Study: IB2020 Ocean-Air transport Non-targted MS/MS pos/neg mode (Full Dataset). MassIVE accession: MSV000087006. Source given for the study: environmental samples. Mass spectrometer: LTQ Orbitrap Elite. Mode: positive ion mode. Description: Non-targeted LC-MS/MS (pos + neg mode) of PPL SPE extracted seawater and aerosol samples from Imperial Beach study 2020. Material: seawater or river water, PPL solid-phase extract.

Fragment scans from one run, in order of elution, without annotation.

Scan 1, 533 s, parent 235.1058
|mz|height|
|---:|---:|
|111.0531|0.186|
|151.0385|0.481|
|152.0418|0.024|
|235.1054|1.000|

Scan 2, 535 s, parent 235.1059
|mz|height|
|---:|---:|
|111.0531|0.170|
|151.0385|0.449|
|235.1054|1.000|

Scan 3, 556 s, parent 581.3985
|mz|height|
|---:|---:|
|54.9001|0.060|
|169.8028|0.064|
|197.9566|0.068|
|269.1895|0.058|
|356.7657|0.062|
|375.2077|0.067|
|376.8271|0.068|
|493.3701|0.059|
|545.3633|0.063|
|581.3908|1.000|

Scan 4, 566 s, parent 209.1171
|mz|height|
|---:|---:|
|83.0492|0.009|
|107.0491|0.008|
|109.0277|0.013|
|111.0435|0.042|
|121.1010|0.010|
|125.0594|0.028|
|135.0434|0.017|
|135.0802|0.011|
|135.1167|0.013|
|149.0957|0.016|
|153.0541|0.103|
|153.0901|0.011|
|163.1111|0.030|
|167.0858|0.008|
|167.1072|0.008|
|181.1005|0.016|
|181.1217|0.080|
|191.1061|0.086|
|191.1438|0.008|
|193.0862|0.016|
|194.1090|0.012|
|209.1177|1.000|

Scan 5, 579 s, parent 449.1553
|mz|height|
|---:|---:|
|95.0854|0.033|
|107.0855|0.029|
|109.1012|0.033|
|121.1008|0.034|
|133.1010|0.031|
|145.1013|0.038|
|161.1324|0.035|
|163.1109|0.031|
|173.1320|0.044|
|187.1115|0.033|
|191.1436|0.029|
|211.1105|0.029|
|217.1219|0.060|
|365.0871|0.029|
|383.0978|0.062|
|385.1113|0.043|
|403.1212|0.245|
|408.1261|0.136|
|421.1321|0.950|
|426.1377|1.000|
|444.1483|0.938|
|449.1522|0.204|

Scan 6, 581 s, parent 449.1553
|mz|height|
|---:|---:|
|121.1009|0.029|
|123.1160|0.027|
|131.0850|0.026|
|135.1168|0.036|
|159.1166|0.025|
|171.1167|0.023|
|199.1476|0.024|
|203.1064|0.026|
|227.1047|0.026|
|365.0860|0.029|
|383.0960|0.125|
|385.1129|0.031|
|403.1214|0.219|
|406.1097|0.028|
|408.1271|0.113|
|421.1329|1.000|
|426.1381|0.680|
|431.2917|0.031|
|444.1483|0.510|
|445.1661|0.037|
|449.1505|0.096|

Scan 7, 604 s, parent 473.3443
|mz|height|
|---:|---:|
|455.2679|0.006|
|473.3383|1.000|

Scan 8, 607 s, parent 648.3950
|mz|height|
|---:|---:|
|114.9204|0.047|
|159.9406|0.045|
|184.0731|0.169|
|189.1131|0.099|
|193.9387|0.046|
|210.0111|0.049|
|263.7843|0.046|
|265.1522|0.044|
|301.0652|0.047|
|335.2466|0.072|
|336.8386|0.047|
|429.2437|0.086|
|466.5628|0.054|
|467.7401|0.046|
|485.8086|0.050|
|492.4271|0.049|
|648.3934|1.000|

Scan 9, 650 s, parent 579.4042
|mz|height|
|---:|---:|
|95.0852|0.198|
|121.1008|0.239|
|129.0542|0.266|
|133.1007|0.308|
|135.1165|0.230|
|145.1004|0.216|
|147.1166|0.297|
|159.1162|0.231|
|171.1158|0.188|
|173.1319|0.262|
|187.1484|0.230|
|211.1473|0.214|
|213.1632|0.312|
|215.1790|0.325|
|229.1575|0.189|
|229.1938|0.196|
|231.1741|0.287|
|239.1790|0.289|
|257.1893|0.334|
|305.2099|0.256|
|487.3556|0.335|
|579.4054|1.000|

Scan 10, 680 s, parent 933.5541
|mz|height|
|---:|---:|
|66.9414|0.033|
|85.0277|0.042|
|97.0278|0.033|
|127.0381|0.037|
|142.0159|0.033|
|158.0809|0.065|
|218.1010|0.046|
|313.2730|0.128|
|316.0597|0.031|
|347.0938|0.141|
|365.1015|0.092|
|405.1344|0.179|
|497.3070|0.204|
|515.2538|0.061|
|539.7750|0.031|
|596.9070|0.029|
|659.3582|1.000|
|660.3563|0.032|
|677.3090|0.179|
|685.6448|0.029|
|771.4904|0.068|
|933.5496|0.879|

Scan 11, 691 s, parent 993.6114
|mz|height|
|---:|---:|
|59.0757|0.017|
|119.9418|0.017|
|129.0544|0.017|
|201.1118|0.042|
|224.0801|0.016|
|313.2352|0.107|
|401.2136|0.024|
|455.5006|0.016|
|481.2747|0.179|
|482.2761|0.036|
|535.3210|0.168|
|536.3228|0.038|
|681.3738|0.115|
|682.3757|0.050|
|735.4194|0.063|
|736.4186|0.026|
|823.3843|0.016|
|854.5148|0.017|
|881.4624|0.024|
|936.0765|0.018|
|962.7908|0.016|
|993.6073|1.000|

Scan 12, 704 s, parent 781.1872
|mz|height|
|---:|---:|
|93.8837|0.033|
|127.8277|0.034|
|148.9349|0.036|
|184.0724|0.042|
|201.7671|0.042|
|232.9308|0.033|
|245.0227|0.031|
|285.2792|0.038|
|292.1682|0.041|
|341.9236|0.034|
|465.2079|0.034|
|549.0076|0.042|
|655.9516|0.039|
|702.0473|0.037|
|781.1846|1.000|

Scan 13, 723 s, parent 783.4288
|mz|height|
|---:|---:|
|270.9852|0.097|
|273.1793|0.080|
|329.0261|0.047|
|555.2186|1.000|
|556.2217|0.195|
|783.4261|0.450|

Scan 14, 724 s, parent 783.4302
|mz|height|
|---:|---:|
|270.9850|0.114|
|273.1795|0.089|
|288.9953|0.024|
|329.0269|0.052|
|555.2188|1.000|
|556.2219|0.239|
|783.4264|0.493|

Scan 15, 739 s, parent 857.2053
|mz|height|
|---:|---:|
|58.0112|0.036|
|85.9414|0.050|
|86.9401|0.042|
|101.1380|0.047|
|106.8534|0.036|
|117.0417|0.048|
|158.0811|0.043|
|215.1294|0.040|
|248.1325|0.039|
|322.9999|0.042|
|349.2290|0.041|
|399.9081|0.039|
|566.9664|0.044|
|567.8069|0.044|
|569.3908|0.047|
|631.4099|0.141|
|771.9717|0.046|
|857.2018|1.000|

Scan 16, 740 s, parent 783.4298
|mz|height|
|---:|---:|
|270.9851|0.120|
|273.1794|0.097|
|288.9949|0.023|
|329.0264|0.066|
|555.2188|1.000|
|556.2224|0.075|
|783.4263|0.402|

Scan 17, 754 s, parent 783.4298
|mz|height|
|---:|---:|
|227.1987|0.026|
|270.9844|0.109|
|273.1792|0.078|
|329.0249|0.048|
|453.2740|0.026|
|555.2184|1.000|
|783.4260|0.560|

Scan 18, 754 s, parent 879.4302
|mz|height|
|---:|---:|
|163.8137|0.022|
|163.8268|0.030|
|222.0369|0.021|
|237.0790|0.068|
|249.9119|0.020|
|270.9850|0.141|
|288.9955|0.042|
|321.1791|0.234|
|329.0254|0.127|
|456.1605|0.021|
|577.1989|0.037|
|603.2186|1.000|
|711.3505|0.021|
|811.4382|0.045|
|879.4263|0.333|

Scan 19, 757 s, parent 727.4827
|mz|height|
|---:|---:|
|446.2297|0.007|
|727.4796|1.000|

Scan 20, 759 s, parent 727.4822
|mz|height|
|---:|---:|
|446.2282|0.007|
|727.4792|1.000|

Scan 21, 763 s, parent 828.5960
|mz|height|
|---:|---:|
|56.0052|0.017|
|124.0865|0.035|
|134.0779|0.018|
|172.9144|0.022|
|174.1439|0.024|
|316.6798|0.023|
|341.4115|0.020|
|383.3442|0.032|
|392.4440|0.020|
|400.3177|0.139|
|402.9483|0.019|
|490.2243|0.020|
|494.3004|0.048|
|504.2872|0.030|
|636.7143|0.023|
|728.2709|0.030|
|731.7137|0.022|
|804.6786|0.022|
|828.5921|1.000|

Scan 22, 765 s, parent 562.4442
|mz|height|
|---:|---:|
|67.0980|0.066|
|68.0772|0.067|
|75.9823|0.067|
|90.9931|0.074|
|121.9151|0.079|
|152.0220|0.076|
|179.0531|0.076|
|268.1099|0.084|
|320.2197|0.154|
|334.2344|1.000|
|352.9798|0.086|

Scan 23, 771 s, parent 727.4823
|mz|height|
|---:|---:|
|727.4792|1.000|

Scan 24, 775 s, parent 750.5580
|mz|height|
|---:|---:|
|90.0398|0.047|
|103.9311|0.048|
|104.1062|0.049|
|113.9031|0.048|
|126.9408|0.046|
|182.8395|0.048|
|184.1980|0.046|
|226.8738|0.047|
|248.8518|0.050|
|295.0041|0.053|
|304.2893|0.056|
|327.0763|0.212|
|424.3959|0.051|
|428.4385|0.049|
|453.2166|0.628|
|484.7243|0.049|
|579.3566|1.000|
|594.0758|0.051|
|667.2810|0.059|
|679.4194|0.077|
|705.5001|0.566|

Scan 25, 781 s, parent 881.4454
|mz|height|
|---:|---:|
|230.9932|0.023|
|270.9847|0.253|
|288.9950|0.055|
|321.1788|0.143|
|322.1821|0.029|
|323.1943|0.157|
|324.1993|0.027|
|329.0265|0.149|
|357.2376|0.026|
|501.2800|0.025|
|603.2183|1.000|
|604.2215|0.248|
|605.2338|0.655|
|606.2374|0.191|
|881.4415|0.609|

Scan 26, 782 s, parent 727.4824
|mz|height|
|---:|---:|
|642.3725|0.005|
|727.4799|1.000|

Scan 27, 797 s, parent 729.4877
|mz|height|
|---:|---:|
|297.1150|0.006|
|729.4851|1.000|

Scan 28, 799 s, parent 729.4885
|mz|height|
|---:|---:|
|641.3491|0.009|
|729.4855|1.000|

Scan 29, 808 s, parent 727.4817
|mz|height|
|---:|---:|
|642.3713|0.007|
|727.4788|1.000|

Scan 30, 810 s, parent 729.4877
|mz|height|
|---:|---:|
|728.4814|0.129|
|729.4848|1.000|
